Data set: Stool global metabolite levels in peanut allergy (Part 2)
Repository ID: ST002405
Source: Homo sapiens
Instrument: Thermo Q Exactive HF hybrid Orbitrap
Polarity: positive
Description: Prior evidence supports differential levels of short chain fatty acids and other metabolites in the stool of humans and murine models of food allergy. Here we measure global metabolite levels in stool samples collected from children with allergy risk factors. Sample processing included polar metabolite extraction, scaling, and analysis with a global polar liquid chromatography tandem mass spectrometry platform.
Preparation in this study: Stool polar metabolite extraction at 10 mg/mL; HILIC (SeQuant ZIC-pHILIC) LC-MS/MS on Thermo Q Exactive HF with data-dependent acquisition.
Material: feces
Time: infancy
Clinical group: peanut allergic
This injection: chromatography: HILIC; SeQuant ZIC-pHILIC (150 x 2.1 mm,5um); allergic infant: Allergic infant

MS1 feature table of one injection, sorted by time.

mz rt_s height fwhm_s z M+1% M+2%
166.1075 414 1.5e5 20 - - -
239.1144 414 1.4e5 15 - - -
213.0914 415 4.5e5 32 - - -
314.1219 415 4.3e5 21 1 20 -
432.2222 415 3.7e5 25 - - -
201.0870 415 3.3e5 28 - - -
217.1186 415 3.2e5 25 - - -
520.2541 415 3.2e5 23 - - -
478.2372 415 2.5e5 28 - - -
211.1079 415 2.1e5 17 - - -
284.1253 415 1.9e5 34 - - -
329.1549 415 1.9e5 37 - - -
326.0392 415 1.8e5 20 - - -
379.1694 415 1.5e5 32 - - -
213.0870 415 1.4e5 45 - - -
201.0878 417 3.8e5 30 - - -
253.1455 417 3.7e5 18 - - -
289.0906 417 2.3e5 29 - - -
250.1286 419 9.5e5 24 1 10 -
276.1451 419 8.9e5 20 - - -
135.1020 419 4.4e5 38 - - -
281.1119 419 3.4e5 20 - - -
258.0963 419 3.4e5 7 1 30 -
341.1800 419 2.7e5 18 - - -
166.1262 419 2.7e5 16 - - -
163.1332 419 2.4e5 73 - - -
150.0766 419 2.3e5 10 - - -
316.1351 419 2.1e5 26 - - -
167.0533 419 2.1e5 16 - - -
167.1314 419 1.6e5 16 - - -
243.1337 419 1.4e5 8 - - -
116.0711 420 1.1e6 36 - - -
175.1106 420 6.4e5 13 - - -
324.1273 420 4.6e5 26 - - -
103.0548 420 3.5e5 12 - - -
402.2068 420 3.4e5 23 1 10 -
224.0919 420 3.1e5 23 - - -
316.1383 420 2.8e5 23 - - -
197.0924 420 2.7e5 40 - - -
341.1833 420 2.6e5 12 - - -
98.0607 420 2.4e5 15 - - -
192.1232 420 2.4e5 18 - - -
261.1472 420 2.4e5 25 - - -
326.0360 420 2.1e5 21 - - -
284.1226 420 1.7e5 48 - - -
234.1344 420 1.6e5 11 - - -
168.0907 420 1.6e5 15 - - -
248.1330 420 1.6e5 21 - - -
129.1051 422 8.3e5 8 - - -
276.1432 422 8.1e5 21 - - -
166.0507 422 7.1e5 15 - - -
332.1717 422 5.8e5 14 1 17 -
324.1538 422 4.3e5 33 - - -
166.1246 422 3.7e5 11 - - -
211.1085 422 2.2e5 11 - - -
167.1298 422 2.2e5 13 - - -
227.1396 422 2.2e5 7 - - -
205.1187 422 1.7e5 33 - - -
378.1172 422 1.5e5 36 - - -
547.3049 422 1.5e5 31 - - -
230.1028 424 6.7e5 19 - - -
332.1689 424 5.5e5 11 1 18 -
402.2114 424 4.5e5 13 1 8 -
197.0956 424 2.2e5 8 - - -
289.0931 424 2.2e5 16 - - -
478.2426 424 2.1e5 29 - - -
302.1257 425 8.4e5 14 - - -
302.1234 425 7.9e5 14 - - -
129.1051 425 7.7e5 11 - - -
324.1303 425 5.2e5 26 1 16 -
415.1708 425 5.1e5 22 - - -
134.0817 425 4.7e5 13 - - -
226.1080 425 4.1e5 19 - - -
114.0554 425 3.5e5 37 - - -
131.0706 425 2.8e5 15 - - -
409.2190 425 2.0e5 24 - - -
224.1284 425 1.9e5 16 - - -
196.0604 425 1.7e5 11 - - -
226.1283 425 1.6e5 28 - - -
372.1884 425 1.6e5 24 - - -
312.1506 425 1.6e5 11 - - -
312.1536 425 1.5e5 11 - - -
395.1904 425 1.5e5 20 - - -
101.0604 425 1.5e5 10 - - -
250.1294 427 5.8e5 11 - - -
137.0178 427 3.8e5 19 - - -
258.1537 427 3.6e5 21 - - -
363.1429 427 3.2e5 21 - - -
273.0856 427 2.6e5 14 - - -
164.0745 427 1.8e5 13 - - -
121.0842 427 1.8e5 21 - - -
75.0448 427 1.7e5 20 - - -
90.0920 427 1.7e5 17 - - -
482.2338 427 1.5e5 18 - - -
241.1274 428 4.4e5 22 - - -
166.0507 428 4.2e5 10 - - -
274.6563 428 2.6e5 32 - - -
202.1079 428 2.2e5 20 - - -
253.1179 428 1.8e5 38 - - -
325.1099 428 1.7e5 13 - - -
394.1859 430 9.0e5 24 - - -
274.1550 430 8.9e5 26 2 32 -
149.0813 430 8.0e5 21 - - -
154.0727 430 7.0e5 17 - - -
241.1291 430 5.8e5 21 - - -
263.1095 430 5.6e5 21 - - -
415.1665 430 5.5e5 19 1 18 -
135.1020 430 4.2e5 23 - - -
258.1558 430 3.7e5 19 1 11 -
196.0612 430 3.3e5 20 - - -
332.2050 430 3.2e5 21 - - -
98.0608 430 2.7e5 12 - - -
273.0829 430 2.6e5 14 - - -
259.1496 430 2.0e5 25 - - -
358.1364 430 1.9e5 26 - - -
139.0183 430 1.8e5 48 - - -
295.0677 430 1.6e5 14 - - -
178.0720 430 1.6e5 19 - - -
387.1740 430 1.5e5 23 - - -
119.0707 430 1.5e5 15 - - -
192.0694 430 1.4e5 14 - - -
137.0168 431 6.9e5 16 - - -
263.1114 431 4.8e5 16 - - -
452.2484 431 4.6e5 24 - - -
198.0761 431 4.0e5 5 - - -
363.1393 431 3.5e5 20 1 18 -
224.0925 431 3.4e5 17 - - -
197.0960 431 3.2e5 17 - - -
215.1399 431 2.7e5 22 - - -
217.1190 431 2.7e5 15 - - -
262.1275 431 2.6e5 33 - - -
287.1224 431 2.5e5 32 - - -
134.0817 431 2.5e5 7 - - -
207.1053 431 2.1e5 8 - - -
325.1132 431 1.9e5 14 - - -
372.1845 431 1.7e5 13 - - -
204.1232 431 1.6e5 34 - - -
295.0646 431 1.5e5 13 - - -
137.0758 433 4.0e5 20 - - -
212.1034 433 3.8e5 17 - - -
148.0609 433 2.7e5 22 - - -
358.1324 433 2.4e5 20 - - -
332.2084 433 2.4e5 25 - - -
253.1306 433 1.7e5 30 - - -
364.1346 433 1.7e5 14 - - -
195.0883 433 1.6e5 13 - - -
180.0659 435 2.4e5 30 - - -
228.0836 435 1.7e5 15 - - -
110.0354 436 8.1e5 14 - - -
128.0459 436 6.2e5 14 - - -
228.0858 436 2.4e5 23 - - -
128.0711 436 1.9e5 19 - - -
296.1603 436 1.8e5 13 - - -
407.1621 436 1.7e5 20 - - -
378.1202 436 1.7e5 19 - - -
157.0613 438 2.5e5 22 - - -
226.1275 438 2.0e5 40 - - -
296.1325 438 2.0e5 16 - - -
240.1077 438 1.9e5 22 - - -
200.0924 439 3.8e5 5 - - -
405.2032 439 2.5e5 29 - - -
262.1296 439 2.3e5 33 - - -
227.1378 439 2.1e5 41 - - -
217.1547 439 1.6e5 14 - - -
292.1404 439 1.4e5 31 - - -
226.1079 442 4.1e5 16 - - -
236.1136 442 3.0e5 10 - - -
259.1278 442 2.9e5 20 1 19 -
183.0769 442 2.5e5 19 - - -
186.1130 442 2.5e5 19 - - -
303.1566 442 1.8e5 28 - - -
397.1698 442 1.6e5 17 - - -
305.2087 442 1.5e5 17 - - -
111.0446 444 8.9e5 13 - - -
288.1087 444 7.7e5 27 1 14 -
114.0918 444 6.5e5 16 - - -
139.0982 444 6.1e5 17 - - -
135.1020 444 6.1e5 67 - - -
231.0979 444 5.4e5 17 - - -
220.1186 444 3.9e5 31 - - -
215.1032 444 3.7e5 31 - - -
270.0982 444 3.5e5 28 - - -
144.9826 444 3.1e5 23 - - -
246.1439 444 2.6e5 30 - - -
380.1360 444 2.4e5 19 - - -
114.0666 444 2.4e5 6 - - -
283.1224 444 2.4e5 17 - - -
303.1538 444 2.2e5 25 - - -
217.1552 444 2.2e5 14 - - -
177.0955 444 1.8e5 17 - - -
256.1382 444 1.8e5 12 - - -
203.0817 444 1.8e5 20 - - -
269.1230 444 1.8e5 15 - - -
243.0858 444 1.5e5 18 - - -
244.1125 444 1.4e5 15 - - -
104.0712 446 6.5e5 28 - - -
237.1236 446 6.5e5 14 1 18 -
119.0166 446 4.7e5 19 - - -
178.0867 446 4.5e5 13 - - -
377.1902 446 4.4e5 25 1 21 -
